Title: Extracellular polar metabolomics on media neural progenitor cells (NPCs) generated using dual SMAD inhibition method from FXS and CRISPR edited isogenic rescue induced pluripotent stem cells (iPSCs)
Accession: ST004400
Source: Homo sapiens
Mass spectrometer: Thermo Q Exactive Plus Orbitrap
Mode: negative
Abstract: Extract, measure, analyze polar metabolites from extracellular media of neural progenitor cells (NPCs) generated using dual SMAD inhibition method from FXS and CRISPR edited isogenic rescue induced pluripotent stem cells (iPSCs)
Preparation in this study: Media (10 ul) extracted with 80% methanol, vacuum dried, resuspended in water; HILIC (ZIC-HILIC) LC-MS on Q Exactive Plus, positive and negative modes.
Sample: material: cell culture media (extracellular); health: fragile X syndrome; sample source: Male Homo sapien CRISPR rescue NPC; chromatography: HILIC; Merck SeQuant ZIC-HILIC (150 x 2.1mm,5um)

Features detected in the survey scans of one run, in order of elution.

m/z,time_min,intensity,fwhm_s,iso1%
212.075,3.03,1.4e5,17,-
131.038,3.03,1.3e5,7,-
204.066,3.03,9.7e4,7,-
79.956,3.05,3.0e5,9,-
246.008,3.05,1.3e5,27,-
272.883,3.05,1.3e5,54,-
181.061,3.05,1.2e5,21,-
139.003,3.05,1.1e5,17,-
170.045,3.05,1.0e5,13,-
167.047,3.05,7.6e4,6,-
78.965,3.08,1.5e5,27,-
164.071,3.08,1.4e5,37,-
90.026,3.08,1.4e5,33,-
179.034,3.08,1.2e5,31,-
151.062,3.08,9.3e4,7,-
127.002,3.08,9.0e4,11,-
163.050,3.08,9.0e4,6,-
134.051,3.10,4.4e5,11,-
176.020,3.10,3.6e5,17,-
152.001,3.10,1.8e5,23,-
199.073,3.10,1.5e5,9,-
136.998,3.10,1.2e5,10,-
140.071,3.10,1.0e5,11,-
162.902,3.10,9.3e4,6,-
148.039,3.10,7.9e4,10,-
294.179,3.10,7.5e4,151,-
121.028,3.12,4.0e5,18,-
98.035,3.12,1.7e5,6,-
134.096,3.12,1.6e5,9,-
136.039,3.12,1.5e5,36,-
100.003,3.12,1.1e5,10,-
201.089,3.12,1.0e5,9,-
203.057,3.12,1.0e5,9,-
194.905,3.15,7.9e5,127,-
297.153,3.15,4.1e5,148,-
339.200,3.15,3.6e5,150,-
241.083,3.15,3.1e5,24,-
178.050,3.15,1.6e5,33,-
148.014,3.15,1.5e5,41,-
153.055,3.15,1.3e5,34,-
90.970,3.15,1.2e5,6,-
308.977,3.15,8.6e4,4,-
234.063,3.15,7.3e4,4,-
174.022,3.17,3.5e5,26,-
128.978,3.17,2.8e5,6,-
250.948,3.17,9.5e4,4,-
243.088,3.17,7.9e4,4,-
126.888,3.19,6.5e5,4,-
70.945,3.19,4.2e5,6,-
101.059,3.19,4.2e5,37,-
72.942,3.19,3.9e5,7,-
128.923,3.19,3.6e5,10,-
375.031,3.19,3.2e5,20,-
135.970,3.19,3.0e5,158,-
126.926,3.19,2.4e5,9,-
729.088,3.19,2.3e5,9,-
258.921,3.19,1.0e5,4,-
485.134,3.19,8.0e4,55,-
604.992,3.20,1.2e5,17,39
108.019,3.22,7.8e5,7,-
128.925,3.22,5.0e5,8,-
76.003,3.22,4.1e5,6,-
123.019,3.22,3.9e5,7,-
79.956,3.22,2.8e5,10,-
191.057,3.22,2.7e5,8,-
148.062,3.22,2.5e5,41,-
97.180,3.22,2.3e5,11,-
243.100,3.22,2.2e5,4,-
167.056,3.22,1.5e5,6,-
171.138,3.22,1.3e5,44,-
415.023,3.22,1.3e5,13,11
241.120,3.22,9.8e4,4,-
386.955,3.22,9.2e4,16,-
276.100,3.22,9.0e4,4,-
323.170,3.22,8.3e4,4,-
309.122,3.22,7.9e4,4,-
72.992,3.24,7.4e5,20,-
109.003,3.24,6.5e5,255,-
128.885,3.24,6.1e5,13,-
258.873,3.24,5.8e5,7,-
128.978,3.24,4.9e5,10,-
138.030,3.24,3.7e5,4,-
120.019,3.24,3.3e5,6,-
128.916,3.24,3.2e5,7,-
144.065,3.24,2.9e5,139,-
135.019,3.24,2.5e5,7,-
352.041,3.24,2.2e5,22,-
118.021,3.24,2.2e5,30,-
191.093,3.24,2.0e5,11,-
356.048,3.24,1.7e5,18,-
395.036,3.24,1.6e5,11,-
114.935,3.24,1.4e5,8,-
269.103,3.24,9.4e4,4,-
221.067,3.24,9.2e4,4,-
238.084,3.24,8.8e4,4,-
295.094,3.24,8.7e4,6,-
233.093,3.24,7.7e4,4,-
396.030,3.25,5.9e5,11,11
128.947,3.26,5.7e5,8,-
128.918,3.26,5.6e5,7,-
128.921,3.26,4.0e5,10,-
82.939,3.26,3.4e5,11,-
82.969,3.26,2.9e5,16,-
82.952,3.26,1.6e5,7,-
147.030,3.26,1.4e5,6,-
231.100,3.26,1.2e5,7,-
294.135,3.26,1.2e5,4,-
530.164,3.26,9.1e4,4,-
239.068,3.26,9.1e4,4,-
126.944,3.29,7.2e5,10,-
126.927,3.29,5.2e5,14,-
376.034,3.29,1.2e5,17,-
248.581,3.29,1.0e5,4,-
336.899,3.29,8.6e4,127,-
120.995,3.31,6.4e5,7,-
174.022,3.31,3.5e5,14,-
97.181,3.31,1.9e5,7,-
398.027,3.31,1.3e5,13,-
417.210,3.31,9.6e4,4,-
294.832,3.31,7.3e4,8,-
134.041,3.34,3.7e5,6,-
167.057,3.34,1.2e5,7,-
235.073,3.34,8.7e4,4,-
267.074,3.34,8.5e4,4,-
238.108,3.36,2.3e5,58,-
167.047,3.36,1.9e5,11,-
126.018,3.36,1.8e5,73,-
146.024,3.36,1.4e5,58,-
241.072,3.36,1.2e5,10,-
121.003,3.36,1.2e5,14,-
340.203,3.36,1.1e5,149,-
259.095,3.36,8.9e4,4,-
226.084,3.36,7.7e4,7,-
265.148,3.38,3.4e5,147,-
124.990,3.38,2.7e5,10,-
133.996,3.38,1.6e5,16,-
164.071,3.38,1.3e5,57,-
171.138,3.38,1.3e5,63,-
165.040,3.41,1.0e5,23,-
221.067,3.41,7.6e4,9,-
265.085,3.41,7.5e4,13,-
256.084,3.41,7.5e4,10,-
134.041,3.43,4.6e5,7,-
123.901,3.43,2.9e5,28,-
169.051,3.43,2.4e5,16,-
200.057,3.43,2.3e5,24,-
138.018,3.43,1.8e5,122,-
136.039,3.43,1.6e5,50,-
137.939,3.43,1.6e5,75,-
114.935,3.43,1.4e5,6,-
215.093,3.43,1.3e5,14,-
134.060,3.43,1.2e5,10,-
207.077,3.43,1.1e5,64,-
142.022,3.43,7.6e4,7,-
285.110,3.43,7.4e4,9,-
135.944,3.45,3.9e5,134,-
138.030,3.45,2.1e5,11,-
117.055,3.45,2.0e5,27,-
147.030,3.45,1.8e5,11,-
166.061,3.45,1.8e5,11,-
94.003,3.45,1.7e5,6,-
108.032,3.45,1.4e5,11,-
118.004,3.45,1.3e5,16,-
179.082,3.45,1.1e5,60,-
183.066,3.48,3.9e5,27,-
134.055,3.48,1.4e5,10,-
193.061,3.48,1.3e5,13,-
192.066,3.48,1.0e5,20,-
126.943,3.48,9.6e4,6,-
288.909,3.48,9.0e4,4,-
163.039,3.48,7.6e4,10,-
134.041,3.50,4.6e5,14,-
114.935,3.50,1.2e5,20,-
187.108,3.50,8.7e4,10,-
191.057,3.53,2.5e5,11,-
203.093,3.53,2.2e5,13,-
224.093,3.53,2.1e5,3,-
158.035,3.53,1.9e5,6,-
178.061,3.53,1.8e5,24,-
191.093,3.53,1.7e5,11,-
176.046,3.53,1.5e5,21,-
172.070,3.53,1.5e5,10,-
213.077,3.53,1.5e5,31,-
169.061,3.53,1.4e5,34,-
157.991,3.53,1.3e5,9,-
212.057,3.53,1.3e5,16,-
201.089,3.53,1.2e5,7,-
107.060,3.53,1.2e5,27,-
217.072,3.53,1.1e5,30,-
168.049,3.53,1.1e5,40,-
238.073,3.53,1.1e5,4,-
96.984,3.53,1.1e5,16,-
125.899,3.53,1.0e5,9,-
167.979,3.53,9.1e4,6,-
250.085,3.53,9.0e4,4,-
136.990,3.53,9.0e4,10,-
240.100,3.53,8.9e4,11,-
218.068,3.53,8.7e4,11,-
199.170,3.55,1.8e5,114,-
156.943,3.55,1.6e5,87,-
117.927,3.55,1.3e5,50,-
98.035,3.55,1.2e5,9,-
299.087,3.55,9.4e4,13,-
156.066,3.57,1.2e5,19,-
134.030,3.57,1.1e5,13,-
195.077,3.60,1.3e5,17,-
136.998,3.60,1.1e5,9,-
193.050,3.60,8.6e4,10,-
239.140,3.62,2.4e5,158,-
134.096,3.62,1.7e5,38,-
203.001,3.62,1.4e5,10,-
138.038,3.62,1.3e5,19,-
103.998,3.62,8.8e4,20,-
187.108,3.62,8.5e4,13,-
204.066,3.62,7.3e4,9,-
87.044,3.64,5.4e5,38,-
151.061,3.64,1.5e5,10,-
79.956,3.64,1.4e5,19,-
114.027,3.64,1.1e5,34,-
155.082,3.64,8.0e4,21,-
197.045,3.64,7.4e4,7,-
99.019,3.67,6.3e5,7,-
93.044,3.67,5.6e5,19,-
76.003,3.67,3.2e5,4,-
135.066,3.67,2.4e5,21,-
152.045,3.67,2.2e5,10,-
120.019,3.67,2.1e5,14,-
135.019,3.67,1.6e5,11,-
188.093,3.67,1.6e5,21,-
110.043,3.67,1.4e5,27,-
205.072,3.67,1.3e5,7,-
115.050,3.67,1.3e5,7,-
124.015,3.67,1.1e5,11,-
125.071,3.67,1.0e5,11,-
189.041,3.67,9.5e4,13,-
119.975,3.67,9.1e4,10,-
218.104,3.69,1.4e5,34,-
172.070,3.69,1.2e5,7,-
142.040,3.69,1.1e5,7,-
177.041,3.69,1.0e5,16,-
204.052,3.69,9.1e4,19,-
134.052,3.72,3.9e5,24,-
345.126,3.72,2.0e5,10,-
132.041,3.72,1.6e5,13,-
228.033,3.72,1.1e5,16,-
164.034,3.72,1.1e5,28,-
174.041,3.72,7.4e4,7,-
179.045,3.72,7.3e4,6,-
166.050,3.74,6.1e5,41,-
138.055,3.76,4.0e5,31,-
227.067,3.76,2.4e5,17,-
114.055,3.76,1.9e5,129,-
175.080,3.76,1.1e5,10,-
122.060,3.79,3.4e5,30,-
205.159,3.79,1.5e5,129,-
238.021,3.79,1.4e5,13,-
350.018,3.79,1.3e5,15,-
155.045,3.79,9.5e4,14,-
125.071,3.79,8.5e4,16,-
183.077,3.79,8.3e4,19,-
190.050,3.79,7.6e4,7,-
134.051,3.81,5.0e5,117,-
76.003,3.81,3.7e5,6,-
207.066,3.81,1.5e5,27,-
72.008,3.81,8.8e4,7,-
136.053,3.81,8.3e4,41,-
193.050,3.81,8.0e4,7,-
205.050,3.83,9.1e4,6,-
157.013,3.83,9.0e4,14,-
193.061,3.83,9.0e4,10,-
127.002,3.83,8.0e4,7,-
81.033,3.83,7.4e4,7,-
134.041,3.86,4.5e5,16,-
326.188,3.86,2.0e5,145,-
257.078,3.86,2.0e5,21,-
133.045,3.86,1.1e5,54,-
148.039,3.86,8.9e4,9,-
293.055,3.86,7.8e4,16,-
89.013,3.90,3.0e5,9,-
155.035,3.90,1.7e5,14,-
195.905,3.90,1.3e5,44,-
121.003,3.90,1.2e5,10,-
212.057,3.90,1.1e5,16,-
281.116,3.90,7.8e4,4,-
129.935,3.90,7.6e4,7,-
134.041,3.93,4.3e5,14,-
255.089,3.93,1.6e5,24,-
171.102,3.93,1.1e5,41,-
154.086,3.93,9.0e4,37,-
175.080,3.93,7.8e4,6,-
188.935,3.95,4.0e5,10,-
132.041,3.95,1.7e5,10,-
94.003,3.95,1.6e5,13,-
134.030,3.95,1.3e5,6,-
262.087,3.95,1.2e5,38,-
146.045,3.95,1.1e5,37,-
298.156,3.95,8.1e4,152,-
166.061,3.98,1.6e5,13,-
162.030,3.98,1.4e5,7,-
195.077,3.98,1.3e5,10,-
108.032,3.98,1.2e5,11,-
107.060,3.98,1.1e5,9,-
195.066,3.98,9.7e4,6,-
190.061,3.98,8.7e4,9,-
186.041,4.00,9.0e4,9,-
100.984,4.00,8.8e4,21,-
180.033,4.02,3.2e5,112,-
128.941,4.02,1.5e5,11,-
156.066,4.02,1.2e5,27,-
276.019,4.02,9.8e4,15,-
167.045,4.02,9.6e4,19,-
281.108,4.02,7.3e4,9,-
134.972,4.05,9.5e4,7,-
124.016,4.05,9.4e4,7,-
134.041,4.07,4.6e5,10,-
194.939,4.07,1.8e5,90,-
133.996,4.07,1.6e5,68,-
163.049,4.07,1.4e5,46,-
181.061,4.07,1.1e5,34,-
140.045,4.07,9.0e4,7,-
136.998,4.07,8.8e4,33,-
218.068,4.07,8.8e4,7,-
194.082,4.07,8.0e4,14,-
178.050,4.10,1.4e5,54,-
174.961,4.10,7.6e4,7,-
157.013,4.12,1.1e5,13,-
103.998,4.12,9.4e4,23,-
144.037,4.12,9.2e4,9,-
132.041,4.14,1.7e5,9,-
90.970,4.14,1.0e5,9,-
81.033,4.14,9.7e4,10,-
176.082,4.17,1.7e5,21,-
175.080,4.17,1.1e5,11,-
185.111,4.17,1.0e5,44,-
226.084,4.17,8.1e4,4,-
76.003,4.19,4.7e5,6,-
134.041,4.19,4.3e5,13,-
162.077,4.19,2.8e5,33,-
174.066,4.19,1.9e5,9,-
147.030,4.19,1.8e5,9,-
200.002,4.19,1.8e5,14,-
199.073,4.19,1.6e5,9,-
94.040,4.19,1.6e5,6,-
134.096,4.19,1.5e5,33,-
151.061,4.19,1.5e5,6,-
153.029,4.19,1.5e5,77,-
140.045,4.19,1.4e5,6,-
79.029,4.19,1.3e5,16,-
174.041,4.19,1.1e5,4,-
212.057,4.19,1.1e5,7,-
177.066,4.19,1.0e5,17,-
185.092,4.19,1.0e5,11,-
84.044,4.19,9.8e4,7,-
107.060,4.19,9.4e4,6,-
92.032,4.19,9.1e4,7,-
127.003,4.19,7.7e4,9,-
203.093,4.21,2.0e5,6,-
179.034,4.21,1.4e5,54,-
165.040,4.21,1.1e5,27,-
169.061,4.21,9.6e4,11,-
149.054,4.21,9.0e4,6,-
78.917,4.21,8.5e4,11,-
222.097,4.22,1.4e5,19,-
134.041,4.24,4.2e5,14,-
117.055,4.24,1.4e5,16,-
84.008,4.26,2.5e5,132,-
394.066,4.26,1.1e5,20,-
143.975,4.29,1.2e5,11,-
137.060,4.29,9.9e4,6,-
96.008,4.31,3.0e5,48,-
137.071,4.31,2.2e5,104,-
132.011,4.31,2.1e5,17,-
92.970,4.31,2.1e5,7,-
118.003,4.31,1.7e5,13,-
96.044,4.31,1.6e5,129,-
134.055,4.31,1.6e5,16,-
207.066,4.31,1.5e5,13,-
217.072,4.31,1.4e5,6,-
266.116,4.31,1.4e5,4,-
136.014,4.31,1.3e5,19,-
107.060,4.31,1.2e5,6,-
163.049,4.31,1.2e5,24,-
216.052,4.31,1.1e5,7,-
299.088,4.31,1.1e5,4,-
161.035,4.31,9.5e4,46,-
168.049,4.31,8.8e4,7,-
92.945,4.31,8.5e4,6,-
244.120,4.31,8.1e4,4,-
227.093,4.31,8.1e4,4,-
256.095,4.31,7.4e4,4,-
360.072,4.33,6.7e5,14,16
224.005,4.33,1.7e5,17,-
112.970,4.33,1.5e5,10,-
155.082,4.33,1.0e5,10,-
193.050,4.33,9.6e4,26,-
117.927,4.33,8.1e4,14,-
192.066,4.36,9.9e4,7,-
205.050,4.36,8.5e4,7,-
271.095,4.36,7.4e4,4,-
108.977,4.38,1.4e5,13,-
